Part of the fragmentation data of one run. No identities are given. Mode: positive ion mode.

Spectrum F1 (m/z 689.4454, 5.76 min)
- s [above 40% of base peak]: 689.4448
- w [below 10%]: 687.4222

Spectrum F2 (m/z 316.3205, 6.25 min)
- s [above 40% of base peak]: 316.3206
- m [10-40%]: 298.3076
- w [below 10%]: 106.0865 102.0895 272.2932 299.3096

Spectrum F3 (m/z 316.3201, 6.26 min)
- s [above 40% of base peak]: 316.3205
- m [10-40%]: 298.3096 88.0747
- w [below 10%]: 208.0343 70.0651

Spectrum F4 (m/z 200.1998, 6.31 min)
- s [above 40% of base peak]: 200.1999
- m [10-40%]: 102.0906 88.0736
- w [below 10%]: 156.1717 116.1054

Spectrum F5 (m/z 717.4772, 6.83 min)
- s [above 40% of base peak]: 717.4763
- w [below 10%]: 717.3380

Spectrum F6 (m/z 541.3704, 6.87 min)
- s [above 40% of base peak]: 541.3707
- m [10-40%]: 281.1743
- w [below 10%]: 539.3481

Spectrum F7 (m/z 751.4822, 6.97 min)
- s [above 40% of base peak]: 751.4819
- w [below 10%]: 228.2015 227.1986

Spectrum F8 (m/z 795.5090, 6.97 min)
- s [above 40% of base peak]: 795.5084
- w [below 10%]: 227.2011

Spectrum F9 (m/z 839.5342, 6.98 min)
- s [above 40% of base peak]: 839.5333
- m [10-40%]: 707.4498
- w [below 10%]: 663.4303 708.4585 664.4379 723.4115 751.4928 227.1997 542.2578

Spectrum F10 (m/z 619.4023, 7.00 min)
- s [above 40% of base peak]: 619.4025
- w [below 10%]: 540.0059 477.9886 558.0179 393.9693 475.9919

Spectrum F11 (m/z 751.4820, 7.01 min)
- s [above 40% of base peak]: 751.4820
- w [below 10%]: 619.4050 575.3823 453.2037 227.1976 620.4013 576.3986 663.4405 409.1770 664.4263

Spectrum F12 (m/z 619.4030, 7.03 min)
- s [above 40% of base peak]: 619.4027
- m [10-40%]: 540.0055
- w [below 10%]: 558.0159 477.9872 475.9936 393.9703 455.9857 413.9769 415.9725 331.9521 289.9436 457.9849 541.0079 351.9600 333.9493 290.9266 395.9675

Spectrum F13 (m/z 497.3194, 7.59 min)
- s [above 40% of base peak]: 497.3188
- w [below 10%]: 494.3087

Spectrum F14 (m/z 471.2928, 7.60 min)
- s [above 40% of base peak]: 471.2917
- w [below 10%]: 244.0750 80.9467 333.1889

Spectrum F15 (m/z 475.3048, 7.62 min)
- s [above 40% of base peak]: 475.3059
- w [below 10%]: 333.1867 103.0718 377.2144 472.2961 173.0927

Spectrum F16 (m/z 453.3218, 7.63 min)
- s [above 40% of base peak]: 450.2840 333.1861

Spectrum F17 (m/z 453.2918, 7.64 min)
- s [above 40% of base peak]: 453.2914
- w [below 10%]: 80.9482 123.0815 333.1880

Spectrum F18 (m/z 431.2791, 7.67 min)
- s [above 40% of base peak]: 431.2808
- m [10-40%]: 311.2882

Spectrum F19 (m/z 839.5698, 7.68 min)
- s [above 40% of base peak]: 839.5732

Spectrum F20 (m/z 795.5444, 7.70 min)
- s [above 40% of base peak]: 795.5438
- w [below 10%]: 795.4100 795.3276

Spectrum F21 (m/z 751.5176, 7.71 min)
- s [above 40% of base peak]: 751.5184
- w [below 10%]: 751.3772

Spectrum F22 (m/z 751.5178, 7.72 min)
- s [above 40% of base peak]: 751.5186
- w [below 10%]: 751.4014

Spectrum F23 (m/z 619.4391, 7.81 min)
- s [above 40% of base peak]: 619.4393
- m [10-40%]: 540.0057
- w [below 10%]: 477.9883 558.0173 475.9948 455.9877 393.9693 415.9714 413.9742 331.9529 541.0102 351.9585 289.9424 457.9802 353.9558 287.9471

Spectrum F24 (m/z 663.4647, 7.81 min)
- s [above 40% of base peak]: 663.4642
- w [below 10%]: 519.2732 140.0658

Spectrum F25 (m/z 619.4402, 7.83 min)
- s [above 40% of base peak]: 540.0058 619.4401
- m [10-40%]: 477.9887 558.0178 393.9690 475.9920 455.9884 415.9719 413.9781 331.9521 541.0071
- w [below 10%]: 351.9588 289.9434 457.9833 353.9524 395.9666 559.0171 269.9367

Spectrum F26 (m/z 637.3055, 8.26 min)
- s [above 40% of base peak]: 581.2415 337.0226 393.0859 525.1800
- m [10-40%]: 582.2468 637.3063 526.1841 147.1160 469.1158
- w [below 10%]: 239.0445 394.0924 338.0224 583.2449

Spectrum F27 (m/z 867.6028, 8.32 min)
- s [above 40% of base peak]: 867.6054

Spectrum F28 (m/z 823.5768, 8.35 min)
- s [above 40% of base peak]: 823.5784

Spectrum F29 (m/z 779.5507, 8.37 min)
- s [above 40% of base peak]: 779.5505
- w [below 10%]: 309.2777

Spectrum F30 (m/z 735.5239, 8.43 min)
- s [above 40% of base peak]: 735.5231
- w [below 10%]: 437.1979 379.3242

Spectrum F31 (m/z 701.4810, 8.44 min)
- s [above 40% of base peak]: 701.4830
- w [below 10%]: 644.0172 401.2935

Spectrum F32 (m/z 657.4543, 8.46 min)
- s [above 40% of base peak]: 657.4567
- w [below 10%]: 657.2581

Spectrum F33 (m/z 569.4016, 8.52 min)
- s [above 40% of base peak]: 569.4021
- w [below 10%]: 284.2941 285.3006 311.2937 283.2636 312.3234

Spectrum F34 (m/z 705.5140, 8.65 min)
- s [above 40% of base peak]: 705.5136
- w [below 10%]: 703.4428

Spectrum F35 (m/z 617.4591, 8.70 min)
- s [above 40% of base peak]: 617.4600 540.0063
- m [10-40%]: 477.9897 558.0150 475.9947 393.9685 455.9863 413.9773 415.9715
- w [below 10%]: 331.9510 351.9581 289.9415 457.9825 353.9557 269.9342 125.9909 373.9660 287.9479

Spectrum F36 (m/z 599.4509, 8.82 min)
- s [above 40% of base peak]: 599.4487
- w [below 10%]: 596.6136 597.6053 312.3247 558.0244 184.8848 311.2940

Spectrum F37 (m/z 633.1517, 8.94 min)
- s [above 40% of base peak]: 633.1494
- w [below 10%]: 357.0664 355.0662 223.0644 287.0077 356.0694 225.0608 267.0002 281.0547 358.0694 343.0105 371.1030 372.1028 268.9930 359.0629 341.0231 373.0974 285.0083

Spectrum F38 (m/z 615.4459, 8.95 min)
- s [above 40% of base peak]: 615.4445
- w [below 10%]: 357.0677 356.0699 355.0691 285.0060 267.0008 223.0633 225.0420 358.0667 268.9963 359.0301 207.0283 341.0218 286.0079 73.0462 342.0192 431.0794 287.0056

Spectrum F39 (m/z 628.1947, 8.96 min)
- s [above 40% of base peak]: 355.0684 223.0626 356.0694
- m [10-40%]: 281.0507 285.0074 299.0613 371.0995 266.9994 357.0695 341.0153 225.0432 359.0266 327.2288 207.0315 300.0623 625.0313 149.0426
- w [below 10%]: 286.0117

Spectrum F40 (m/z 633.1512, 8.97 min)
- s [above 40% of base peak]: 633.1498
- m [10-40%]: 327.2306 631.4688 357.0653
- w [below 10%]: 355.0676 328.2309 360.0240 301.0596 285.0108 281.0476 287.0074 361.0264 358.0642 224.0669 73.0452 223.0637 359.0269 371.1021

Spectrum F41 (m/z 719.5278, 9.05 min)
- s [above 40% of base peak]: 719.5292
- w [below 10%]: 284.8125 342.7478

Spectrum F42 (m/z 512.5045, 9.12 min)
- s [above 40% of base peak]: 256.2623 283.2618 512.5035
- m [10-40%]: 284.2638
- w [below 10%]: 257.2647 311.2933 510.3432 102.0907 274.2736 284.2961 228.2385

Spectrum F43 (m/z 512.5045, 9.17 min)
- s [above 40% of base peak]: 512.5025 256.2630 283.2625
- m [10-40%]: 257.2673 284.2660
- w [below 10%]: 228.2319 274.2731

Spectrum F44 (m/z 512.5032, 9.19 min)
- s [above 40% of base peak]: 283.2634 256.2627 512.5034
- m [10-40%]: 284.2651 257.2679 274.2744
- w [below 10%]: 228.2292 311.2958

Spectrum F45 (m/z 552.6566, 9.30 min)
- s [above 40% of base peak]: 550.6253
- w [below 10%]: 184.8875 284.8132

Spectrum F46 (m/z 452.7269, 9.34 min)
- s [above 40% of base peak]: 184.8871 270.3129 138.1243

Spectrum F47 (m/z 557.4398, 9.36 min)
- s [above 40% of base peak]: 557.4368
- m [10-40%]: 184.8841

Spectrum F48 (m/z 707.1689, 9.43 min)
- s [above 40% of base peak]: 707.1686
- w [below 10%]: 357.0680 355.0697 358.0650 281.0513 299.0634 284.8109 225.0592 286.0029 223.0640 285.0099 373.0936 361.0253 359.0284 140.0670 184.8884 356.0750 224.0655

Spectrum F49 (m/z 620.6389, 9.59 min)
- s [above 40% of base peak]: 540.0065
- m [10-40%]: 477.9893 558.0160 393.9709 475.9935 455.9875 413.9765 541.0096 415.9732 331.9520
- w [below 10%]: 351.9587 353.9551 269.9362 289.9425 290.9257

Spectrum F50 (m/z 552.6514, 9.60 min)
- s [above 40% of base peak]: 550.6295
- w [below 10%]: 282.2760 298.3414 184.8866 162.9036 296.2615 295.2750

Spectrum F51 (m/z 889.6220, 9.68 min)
- s [above 40% of base peak]: 889.6249
- w [below 10%]: 284.8140 227.1997 384.7401 546.6323 184.8885

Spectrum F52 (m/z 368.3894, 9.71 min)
- s [above 40% of base peak]: 368.3883
- m [10-40%]: 200.1994
- w [below 10%]: 184.8870 88.0756

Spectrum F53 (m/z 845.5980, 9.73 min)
- s [above 40% of base peak]: 845.5977
- w [below 10%]: 227.2021 228.2008 342.7726

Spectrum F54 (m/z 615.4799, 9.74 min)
- s [above 40% of base peak]: 615.4796
- w [below 10%]: 284.8129 80.9479 558.0152

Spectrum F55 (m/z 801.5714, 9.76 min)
- s [above 40% of base peak]: 801.5707
- w [below 10%]: 227.1987 228.2013

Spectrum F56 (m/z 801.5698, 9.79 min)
- s [above 40% of base peak]: 801.5710
- w [below 10%]: 228.2081 184.8866 284.8147

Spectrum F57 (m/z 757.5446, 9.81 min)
- s [above 40% of base peak]: 757.5442

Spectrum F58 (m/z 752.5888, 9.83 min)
- s [above 40% of base peak]: 227.1993
- m [10-40%]: 709.3828 711.3777 228.2030 710.3822
- w [below 10%]: 284.8118 712.3894

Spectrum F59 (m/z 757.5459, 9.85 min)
- s [above 40% of base peak]: 757.5456
- w [below 10%]: 284.8137 80.9486 712.3882 369.7967

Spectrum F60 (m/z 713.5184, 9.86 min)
- s [above 40% of base peak]: 713.5176

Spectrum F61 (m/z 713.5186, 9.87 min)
- s [above 40% of base peak]: 713.5179

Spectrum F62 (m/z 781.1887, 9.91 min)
- s [above 40% of base peak]: 781.1879
- w [below 10%]: 284.8109 357.0692 281.0510 80.9466 342.7686 356.0680 431.0782 355.0728 223.0624 299.0583 400.7315 361.0308 407.1747

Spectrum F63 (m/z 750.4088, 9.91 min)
- s [above 40% of base peak]: 709.3805 711.3806 710.3850
- m [10-40%]: 712.3827

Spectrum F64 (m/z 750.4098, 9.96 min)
- s [above 40% of base peak]: 709.3779 711.3814 710.3828
- m [10-40%]: 712.3837
- w [below 10%]: 713.3818

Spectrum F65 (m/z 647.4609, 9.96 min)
- s [above 40% of base peak]: 647.4592
- m [10-40%]: 347.1760 441.2952
- w [below 10%]: 291.1143 184.8886 442.2952 385.2289 348.1770 147.1158 403.2466 284.8136 140.9052 190.8981 270.9738 162.9088 189.1608

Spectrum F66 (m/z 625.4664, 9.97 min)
- s [above 40% of base peak]: 622.0284 625.4649
- m [10-40%]: 623.0315 540.0048
- w [below 10%]: 477.9887

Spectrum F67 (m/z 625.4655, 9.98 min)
- s [above 40% of base peak]: 622.0289 625.4652
- m [10-40%]: 623.0315 540.0052
- w [below 10%]: 477.9906 558.0165

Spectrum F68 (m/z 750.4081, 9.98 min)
- s [above 40% of base peak]: 709.3811 710.3832 711.3810
- m [10-40%]: 712.3830

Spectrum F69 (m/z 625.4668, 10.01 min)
- s [above 40% of base peak]: 622.0286
- m [10-40%]: 623.0316 540.0058
- w [below 10%]: 477.9892

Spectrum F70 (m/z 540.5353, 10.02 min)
- s [above 40% of base peak]: 540.5352 311.2944 256.2633 284.2926 283.2631 282.2780
- m [10-40%]: 312.2979 257.2666 285.3004
- w [below 10%]: 371.1675 184.8917 300.3091 284.8142 537.2571 80.9450 538.5970 285.8178 242.8413

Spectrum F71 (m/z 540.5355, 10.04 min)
- s [above 40% of base peak]: 540.5351 256.2633
- m [10-40%]: 283.2638 311.2938 284.2936 282.2778 312.2982
- w [below 10%]: 257.2624 537.3390 102.0911 371.1599 285.2969 80.9483 274.2810 299.3049 538.5339

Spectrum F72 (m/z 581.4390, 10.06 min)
- s [above 40% of base peak]: 581.4384
- w [below 10%]: 579.3513 282.2804 80.9491 280.2652 296.2533 281.2695 309.3287 324.2916 140.0639 285.8133 381.2630 354.0872 310.3057 158.9633 341.3112

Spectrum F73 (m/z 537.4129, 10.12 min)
- s [above 40% of base peak]: 537.4127
- m [10-40%]: 256.2634 282.2782
- w [below 10%]: 311.2932 283.2682 284.2960 312.3000 257.2672 535.3191 82.9442 299.3015 408.7873 184.8863 302.3068 336.8056 88.0756 281.2928 318.7933

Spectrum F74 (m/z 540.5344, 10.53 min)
- s [above 40% of base peak]: 540.5344 311.2939 256.2639 284.2950
- m [10-40%]: 283.2613 257.2657 282.2740
- w [below 10%]: 281.2966 312.2954 284.2635 285.2909 537.3403 371.1601 538.3459 274.2737 275.2768 206.8969 258.2737

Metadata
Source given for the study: Marine Sediment
MS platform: impact
Material: marine reef sediment
Method: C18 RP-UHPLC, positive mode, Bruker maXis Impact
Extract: 50% methanol
Dataset: SEED Sediment Samples Dec 2018
MassIVE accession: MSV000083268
